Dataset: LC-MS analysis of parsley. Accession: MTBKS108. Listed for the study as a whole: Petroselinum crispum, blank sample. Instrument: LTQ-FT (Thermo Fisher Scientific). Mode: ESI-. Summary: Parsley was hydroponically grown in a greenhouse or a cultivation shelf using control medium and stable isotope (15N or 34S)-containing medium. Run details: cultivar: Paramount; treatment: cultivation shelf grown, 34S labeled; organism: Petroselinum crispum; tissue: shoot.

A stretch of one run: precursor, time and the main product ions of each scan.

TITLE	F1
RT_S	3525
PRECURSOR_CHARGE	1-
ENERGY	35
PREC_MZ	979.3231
| m/z | Relative |
| :--- | :--- |
| 302.2883 | 35 |
| 306.0534 | 7 |
| 433.4087 | 39 |
| 523.2185 | 27 |
| 545.3480 | 11 |
| 551.5435 | 10 |
| 563.3165 | 10 |
| 564.2596 | 7 |
| 565.3367 | 13 |
| 593.3751 | 29 |
| 603.5305 | 8 |
| 612.4743 | 15 |
| 636.6248 | 38 |
| 645.2031 | 10 |
| 649.5084 | 12 |
| 653.3155 | 11 |
| 670.6549 | 12 |
| 671.3979 | 20 |
| 713.9544 | 5 |
| 723.5964 | 30 |
| 768.9092 | 19 |
| 784.8829 | 16 |
| 803.4510 | 24 |
| 815.3307 | 23 |
| 817.4825 | 6 |
| 837.3701 | 38 |
| 840.6414 | 11 |
| 846.6984 | 25 |
| 849.7975 | 17 |
| 917.3657 | 71 |
| 934.2204 | 26 |
| 935.3102 | 100 |
| 961.6357 | 27 |

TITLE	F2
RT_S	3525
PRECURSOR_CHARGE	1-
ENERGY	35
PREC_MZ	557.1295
| m/z | Relative |
| :--- | :--- |
| 162.9793 | 1 |
| 349.1071 | 1 |
| 350.1792 | 2 |
| 470.0722 | 1 |
| 472.2651 | 4 |
| 496.1613 | 1 |
| 514.3312 | 100 |
| 535.6891 | 3 |

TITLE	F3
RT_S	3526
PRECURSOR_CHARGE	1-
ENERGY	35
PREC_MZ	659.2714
| m/z | Relative |
| :--- | :--- |
| 542.3831 | 3 |
| 566.4627 | 1 |
| 583.3356 | 15 |
| 584.4266 | 40 |
| 627.3148 | 40 |
| 628.2998 | 100 |

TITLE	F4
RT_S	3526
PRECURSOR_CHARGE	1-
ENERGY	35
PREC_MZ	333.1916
| m/z | Relative |
| :--- | :--- |
| 179.0077 | 1 |
| 216.9413 | 3 |
| 236.9222 | 4 |
| 244.9590 | 7 |
| 247.1327 | 2 |
| 255.3052 | 3 |
| 273.2762 | 13 |
| 286.9094 | 6 |
| 289.1775 | 12 |
| 291.0617 | 9 |
| 297.1105 | 12 |
| 301.2915 | 8 |
| 305.0964 | 2 |
| 315.1970 | 100 |

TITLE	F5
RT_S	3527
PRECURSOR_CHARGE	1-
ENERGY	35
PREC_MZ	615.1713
| m/z | Relative |
| :--- | :--- |
| 229.1217 | 2 |
| 289.1453 | 1 |
| 307.1030 | 8 |
| 325.2533 | 6 |
| 349.0999 | 5 |
| 389.1956 | 2 |
| 427.2527 | 13 |
| 451.1998 | 6 |
| 453.3152 | 1 |
| 469.2407 | 19 |
| 471.1862 | 100 |
| 509.3078 | 3 |
| 513.1934 | 15 |
| 553.2796 | 6 |
| 571.4927 | 1 |
| 593.3698 | 1 |

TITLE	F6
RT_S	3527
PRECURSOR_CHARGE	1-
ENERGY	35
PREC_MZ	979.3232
| m/z | Relative |
| :--- | :--- |
| 413.7376 | 40 |
| 432.8669 | 23 |
| 545.3928 | 100 |
| 547.3337 | 37 |
| 577.8600 | 11 |
| 595.3637 | 7 |
| 605.7252 | 17 |
| 631.2664 | 31 |
| 633.2876 | 8 |
| 651.4449 | 8 |
| 655.4802 | 8 |
| 753.2430 | 12 |
| 756.2302 | 13 |
| 772.2708 | 17 |
| 781.3038 | 15 |
| 803.3938 | 11 |
| 817.6567 | 13 |
| 829.4673 | 10 |
| 833.5340 | 25 |
| 844.3566 | 50 |
| 855.8749 | 11 |
| 875.8880 | 8 |
| 879.2608 | 19 |
| 884.6189 | 17 |
| 887.5035 | 15 |
| 891.0425 | 8 |
| 904.0134 | 9 |
| 917.5468 | 30 |
| 919.7160 | 8 |
| 934.6368 | 17 |
| 947.6643 | 13 |
| 948.5749 | 40 |
| 951.6120 | 11 |
| 957.1441 | 33 |
| 961.5855 | 10 |
| 962.6472 | 8 |

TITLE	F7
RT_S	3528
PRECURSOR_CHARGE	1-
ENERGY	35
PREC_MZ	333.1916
| m/z | Relative |
| :--- | :--- |
| 150.9330 | 3 |
| 152.9924 | 4 |
| 165.9110 | 2 |
| 173.0070 | 1 |
| 187.1997 | 1 |
| 207.0936 | 1 |
| 225.2805 | 1 |
| 237.0167 | 2 |
| 239.2782 | 2 |
| 244.9503 | 4 |
| 255.2917 | 10 |
| 268.2877 | 1 |
| 269.2404 | 3 |
| 271.1932 | 13 |
| 273.1530 | 4 |
| 275.2283 | 1 |
| 287.1062 | 6 |
| 289.1113 | 9 |
| 297.1414 | 19 |
| 299.2026 | 7 |
| 301.2176 | 2 |
| 305.2245 | 2 |
| 315.2743 | 100 |
| 317.2654 | 1 |

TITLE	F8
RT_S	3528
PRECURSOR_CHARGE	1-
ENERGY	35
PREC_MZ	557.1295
| m/z | Relative |
| :--- | :--- |
| 163.0122 | 1 |
| 350.2937 | 2 |
| 375.2582 | 1 |
| 393.2415 | 2 |
| 472.2517 | 3 |
| 513.3903 | 34 |
| 514.2210 | 100 |
| 521.5042 | 1 |
| 534.9337 | 1 |
| 535.7332 | 10 |
| 540.3248 | 2 |

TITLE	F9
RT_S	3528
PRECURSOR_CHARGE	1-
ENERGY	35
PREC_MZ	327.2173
| m/z | Relative |
| :--- | :--- |
| 125.1251 | 1 |
| 137.0506 | 2 |
| 155.0574 | 2 |
| 171.0350 | 100 |
| 177.0995 | 1 |
| 183.1870 | 1 |
| 193.1364 | 2 |
| 199.0863 | 1 |
| 201.1576 | 14 |
| 203.1189 | 2 |
| 209.1837 | 4 |
| 211.0536 | 8 |
| 213.1935 | 3 |
| 221.1014 | 7 |
| 227.1327 | 2 |
| 229.2015 | 22 |
| 239.1221 | 11 |
| 247.1920 | 4 |
| 257.1411 | 2 |
| 265.2822 | 1 |
| 273.1821 | 5 |
| 283.1563 | 2 |
| 289.2853 | 2 |
| 291.2448 | 27 |
| 297.2598 | 2 |
| 307.2921 | 4 |
| 309.3132 | 19 |

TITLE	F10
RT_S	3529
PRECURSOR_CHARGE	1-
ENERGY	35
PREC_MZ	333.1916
| m/z | Relative |
| :--- | :--- |
| 178.1980 | 2 |
| 179.1794 | 2 |
| 186.9077 | 1 |
| 193.8798 | 2 |
| 235.0183 | 3 |
| 236.9908 | 3 |
| 238.0490 | 1 |
| 248.8611 | 4 |
| 253.2045 | 4 |
| 259.1198 | 1 |
| 263.1621 | 6 |
| 268.3342 | 3 |
| 270.0102 | 3 |
| 272.8435 | 3 |
| 275.2228 | 2 |
| 279.0908 | 1 |
| 287.0555 | 12 |
| 289.1263 | 16 |
| 291.0519 | 2 |
| 297.2743 | 15 |
| 299.1349 | 7 |
| 305.2188 | 1 |
| 315.3383 | 100 |
| 316.1095 | 2 |

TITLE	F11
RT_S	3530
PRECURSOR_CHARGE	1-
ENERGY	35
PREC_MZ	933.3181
| m/z | Relative |
| :--- | :--- |
| 295.1502 | 2 |
| 355.0914 | 3 |
| 383.1404 | 1 |
| 389.2825 | 4 |
| 397.2490 | 5 |
| 415.3301 | 8 |
| 433.3732 | 2 |
| 457.2806 | 2 |
| 475.4884 | 1 |
| 485.1572 | 1 |
| 499.4700 | 2 |
| 511.1815 | 1 |
| 623.2162 | 5 |
| 713.4265 | 1 |
| 739.3921 | 6 |
| 757.3780 | 100 |
| 771.3078 | 5 |
| 799.3083 | 57 |
| 807.3260 | 1 |
| 809.3535 | 2 |
| 849.6109 | 1 |
| 889.3972 | 11 |

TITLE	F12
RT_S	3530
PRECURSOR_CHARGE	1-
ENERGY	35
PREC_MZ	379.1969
| m/z | Relative |
| :--- | :--- |
| 126.9541 | 5 |
| 138.0027 | 4 |
| 148.9439 | 6 |
| 199.0918 | 14 |
| 213.9576 | 4 |
| 215.9432 | 8 |
| 235.1741 | 6 |
| 241.0196 | 14 |
| 242.9997 | 22 |
| 279.0881 | 9 |
| 281.3199 | 11 |
| 283.1074 | 13 |
| 286.8579 | 59 |
| 290.8601 | 5 |
| 293.0751 | 14 |
| 294.7727 | 21 |
| 299.1286 | 11 |
| 315.0518 | 12 |
| 317.2884 | 3 |
| 318.9848 | 15 |
| 321.2617 | 28 |
| 322.3519 | 15 |
| 323.2318 | 8 |
| 333.1055 | 65 |
| 334.8301 | 32 |
| 337.2882 | 17 |
| 341.2983 | 29 |
| 343.2070 | 25 |
| 344.1064 | 6 |
| 352.1231 | 13 |
| 359.1449 | 23 |
| 360.3407 | 6 |
| 361.2520 | 100 |
| 364.1287 | 42 |
| 369.0603 | 6 |

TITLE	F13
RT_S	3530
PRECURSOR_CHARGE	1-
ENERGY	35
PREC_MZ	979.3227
| m/z | Relative |
| :--- | :--- |
| 368.3481 | 8 |
| 479.1102 | 35 |
| 545.4013 | 26 |
| 557.4644 | 7 |
| 587.2688 | 5 |
| 615.3525 | 14 |
| 639.7422 | 14 |
| 689.4493 | 14 |
| 693.5214 | 29 |
| 705.5648 | 3 |
| 754.6131 | 41 |
| 769.5682 | 20 |
| 773.3795 | 6 |
| 784.2478 | 9 |
| 845.8073 | 14 |
| 894.1398 | 21 |
| 898.1129 | 69 |
| 915.7678 | 11 |
| 917.2592 | 31 |
| 918.4532 | 10 |
| 920.4251 | 5 |
| 927.0931 | 46 |
| 934.6242 | 12 |
| 935.2997 | 7 |
| 936.1768 | 42 |
| 943.9850 | 38 |
| 950.3278 | 20 |
| 962.3898 | 100 |
| 965.3936 | 21 |

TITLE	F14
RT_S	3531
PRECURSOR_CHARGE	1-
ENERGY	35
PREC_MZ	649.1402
| m/z | Relative |
| :--- | :--- |
| 281.1540 | 3 |
| 312.1790 | 3 |
| 343.0000 | 3 |
| 359.4003 | 2 |
| 365.3640 | 3 |
| 400.9910 | 2 |
| 433.4061 | 2 |
| 439.3463 | 3 |
| 490.2466 | 5 |
| 505.5876 | 5 |
| 512.4042 | 2 |
| 516.5630 | 9 |
| 533.4658 | 2 |
| 546.3661 | 29 |
| 547.3665 | 11 |
| 554.3447 | 3 |
| 557.5080 | 4 |
| 561.4874 | 2 |
| 562.9924 | 4 |
| 566.6993 | 3 |
| 575.6066 | 3 |
| 577.1173 | 2 |
| 586.4648 | 6 |
| 596.8143 | 8 |
| 598.0943 | 2 |
| 603.2238 | 3 |
| 604.3559 | 18 |
| 605.3559 | 100 |
| 611.2098 | 8 |
| 613.1815 | 11 |
| 616.5297 | 2 |
| 617.8149 | 15 |
| 621.0346 | 6 |
| 628.7551 | 3 |
| 630.4891 | 22 |
| 631.4200 | 29 |

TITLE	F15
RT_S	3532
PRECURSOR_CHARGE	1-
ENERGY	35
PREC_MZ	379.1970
| m/z | Relative |
| :--- | :--- |
| 123.0716 | 6 |
| 133.0591 | 8 |
| 153.1944 | 7 |
| 186.0544 | 6 |
| 188.9900 | 11 |
| 191.1279 | 11 |
| 195.0421 | 18 |
| 217.1677 | 14 |
| 227.2125 | 9 |
| 229.0648 | 9 |
| 267.0943 | 6 |
| 270.2740 | 3 |
| 273.0002 | 12 |
| 279.1492 | 6 |
| 287.2025 | 8 |
| 295.0089 | 12 |
| 317.3005 | 19 |
| 324.1221 | 6 |
| 331.2968 | 15 |
| 332.0554 | 6 |
| 332.9760 | 32 |
| 335.2700 | 100 |
| 336.2082 | 20 |
| 336.9404 | 11 |
| 338.1110 | 13 |
| 341.0997 | 21 |
| 343.6540 | 23 |
| 359.2278 | 5 |
| 360.0809 | 6 |
| 361.1064 | 67 |
| 362.3271 | 4 |
| 364.1178 | 11 |
| 365.1978 | 5 |

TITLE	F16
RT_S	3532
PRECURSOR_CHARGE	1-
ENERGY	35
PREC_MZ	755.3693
| m/z | Relative |
| :--- | :--- |
| 711.5336 | 100 |
| 737.0461 | 1 |

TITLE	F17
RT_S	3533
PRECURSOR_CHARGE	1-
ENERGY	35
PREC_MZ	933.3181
| m/z | Relative |
| :--- | :--- |
| 295.1560 | 3 |
| 299.0839 | 1 |
| 354.8093 | 1 |
| 389.3440 | 2 |
| 397.2752 | 4 |
| 415.2734 | 7 |
| 427.3042 | 2 |
| 457.2592 | 1 |
| 485.2259 | 2 |
| 587.1439 | 1 |
| 623.3166 | 4 |
| 739.3836 | 8 |
| 757.3295 | 100 |
| 771.3661 | 3 |
| 799.3469 | 54 |
| 809.5534 | 5 |
| 889.3408 | 8 |
| 889.9540 | 1 |
| 891.5015 | 1 |

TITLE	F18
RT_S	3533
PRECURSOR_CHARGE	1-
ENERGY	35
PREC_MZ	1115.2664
| m/z | Relative |
| :--- | :--- |
| 701.2788 | 4 |
| 1026.0947 | 3 |
| 1027.3064 | 100 |
| 1029.0269 | 3 |
| 1071.0447 | 20 |
| 1096.6107 | 3 |
| 1097.5598 | 3 |

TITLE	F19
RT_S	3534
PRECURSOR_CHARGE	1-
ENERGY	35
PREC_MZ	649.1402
| m/z | Relative |
| :--- | :--- |
| 269.0859 | 6 |
| 270.2107 | 3 |
| 271.1048 | 5 |
| 304.2902 | 7 |
| 323.0983 | 5 |
| 390.3790 | 6 |
| 417.3040 | 4 |
| 459.6585 | 5 |
| 462.2292 | 3 |
| 471.2200 | 3 |
| 508.7278 | 3 |
| 511.3819 | 6 |
| 517.2816 | 6 |
| 538.4009 | 3 |
| 545.3898 | 3 |
| 546.2952 | 19 |
| 547.3325 | 5 |
| 560.2396 | 3 |
| 568.3275 | 4 |
| 577.4088 | 3 |
| 586.3085 | 3 |
| 587.4139 | 4 |
| 588.7089 | 3 |
| 589.4819 | 5 |
| 600.8072 | 5 |
| 603.2555 | 3 |
| 604.5649 | 41 |
| 605.3343 | 100 |
| 612.3293 | 3 |
| 613.0317 | 5 |
| 616.2711 | 7 |
| 617.2880 | 10 |
| 630.1973 | 3 |
| 631.2217 | 16 |
| 632.3663 | 4 |
| 640.0828 | 9 |

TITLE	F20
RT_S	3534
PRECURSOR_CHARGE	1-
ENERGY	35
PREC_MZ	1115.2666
| m/z | Relative |
| :--- | :--- |
| 659.2633 | 2 |
| 683.2131 | 2 |
| 985.1708 | 5 |
| 997.5863 | 1 |
| 1027.2742 | 100 |
| 1028.8889 | 4 |
| 1038.4926 | 3 |
| 1067.9619 | 2 |
| 1070.7886 | 16 |
| 1071.3931 | 12 |
| 1093.5005 | 1 |

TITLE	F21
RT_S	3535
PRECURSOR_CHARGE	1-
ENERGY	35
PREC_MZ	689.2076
| m/z | Relative |
| :--- | :--- |
| 269.0832 | 1 |
| 469.2724 | 2 |
| 527.2379 | 3 |
| 545.3215 | 14 |
| 587.2704 | 70 |
| 605.2153 | 1 |
| 629.3517 | 11 |
| 647.2369 | 100 |
| 671.2770 | 1 |

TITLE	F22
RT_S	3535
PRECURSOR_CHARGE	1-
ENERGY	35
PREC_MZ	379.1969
| m/z | Relative |
| :--- | :--- |
| 169.1200 | 14 |
| 195.1305 | 18 |
| 221.0885 | 14 |
| 243.0527 | 10 |
| 249.1172 | 6 |
| 259.2647 | 26 |
| 263.1832 | 6 |
| 268.8737 | 5 |
| 293.0326 | 4 |
| 304.8879 | 6 |
| 307.1996 | 15 |
| 311.1133 | 23 |
| 317.3436 | 25 |
| 319.2107 | 16 |
| 323.0492 | 9 |
| 331.3317 | 8 |
| 333.2581 | 29 |
| 335.2777 | 100 |
| 336.1306 | 23 |
| 337.1376 | 58 |
| 341.3546 | 45 |
| 343.3078 | 37 |
| 344.0733 | 8 |
| 359.1284 | 20 |
| 361.0184 | 42 |
| 362.1360 | 11 |

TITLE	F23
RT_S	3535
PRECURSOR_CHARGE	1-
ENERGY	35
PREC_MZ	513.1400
| m/z | Relative |
| :--- | :--- |
| 163.0345 | 54 |
| 187.0482 | 1 |
| 203.1451 | 1 |
| 217.2228 | 1 |
| 289.1505 | 2 |
| 291.1562 | 1 |
| 307.2338 | 1 |
| 325.1895 | 2 |
| 349.1332 | 100 |
| 367.2062 | 37 |
| 453.4311 | 2 |
| 469.2901 | 34 |
| 476.3833 | 1 |
| 491.7441 | 2 |

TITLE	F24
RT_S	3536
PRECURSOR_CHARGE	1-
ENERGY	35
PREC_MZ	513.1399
| m/z | Relative |
| :--- | :--- |
| 162.9318 | 46 |
| 210.9774 | 2 |
| 307.1682 | 1 |
| 325.3095 | 2 |
| 349.0998 | 100 |
| 367.2320 | 51 |
| 409.2910 | 1 |
| 469.3075 | 28 |
| 495.3144 | 2 |

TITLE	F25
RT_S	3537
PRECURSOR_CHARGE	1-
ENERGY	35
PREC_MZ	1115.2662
| m/z | Relative |
| :--- | :--- |
| 659.6370 | 3 |
| 703.1376 | 3 |
| 881.6620 | 2 |
| 1026.7224 | 11 |
| 1027.3484 | 100 |
| 1029.1890 | 3 |
| 1070.9941 | 34 |
| 1071.9584 | 2 |
| 1078.3213 | 2 |
| 1097.2345 | 1 |

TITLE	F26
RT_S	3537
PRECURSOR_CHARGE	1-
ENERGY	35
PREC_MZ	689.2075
| m/z | Relative |
| :--- | :--- |
| 469.2524 | 1 |
| 527.3382 | 3 |
| 545.2397 | 13 |
| 587.2512 | 69 |
| 605.2303 | 1 |
| 629.2495 | 12 |
| 647.2557 | 100 |
| 671.3129 | 2 |

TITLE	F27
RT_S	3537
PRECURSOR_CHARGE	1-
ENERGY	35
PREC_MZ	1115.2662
| m/z | Relative |
| :--- | :--- |
| 367.3364 | 3 |
| 659.1191 | 5 |
| 703.1555 | 3 |
| 842.5720 | 1 |
| 862.9827 | 3 |
| 864.0972 | 3 |
| 926.1746 | 2 |
| 985.1956 | 2 |
| 1010.2809 | 3 |
| 1027.2365 | 100 |
| 1028.2330 | 75 |
| 1029.1368 | 2 |
| 1030.0985 | 4 |
| 1052.9493 | 1 |
| 1071.1371 | 27 |
| 1072.1168 | 14 |
| 1084.6089 | 1 |
| 1097.5432 | 2 |
| 1100.2834 | 2 |

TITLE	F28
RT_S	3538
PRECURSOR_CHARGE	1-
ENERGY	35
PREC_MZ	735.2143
| m/z | Relative |
| :--- | :--- |
| 587.2443 | 100 |
| 597.4147 | 1 |
| 614.8892 | 1 |
| 647.2307 | 3 |
| 649.3221 | 2 |
| 691.4625 | 3 |
| 717.4380 | 2 |

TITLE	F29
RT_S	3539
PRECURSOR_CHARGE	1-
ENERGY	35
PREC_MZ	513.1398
| m/z | Relative |
| :--- | :--- |
| 162.9392 | 44 |
| 186.9202 | 2 |
| 227.1947 | 2 |
| 229.1567 | 1 |
| 349.1205 | 100 |
| 367.2540 | 38 |
| 469.2104 | 29 |

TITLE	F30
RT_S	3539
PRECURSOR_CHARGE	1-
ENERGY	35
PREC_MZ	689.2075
| m/z | Relative |
| :--- | :--- |
| 469.2884 | 1 |
| 527.3151 | 3 |
| 545.3395 | 13 |
| 587.2679 | 65 |
| 605.3126 | 1 |
| 629.2602 | 11 |
| 647.3159 | 100 |
| 657.3035 | 1 |
| 671.3514 | 1 |
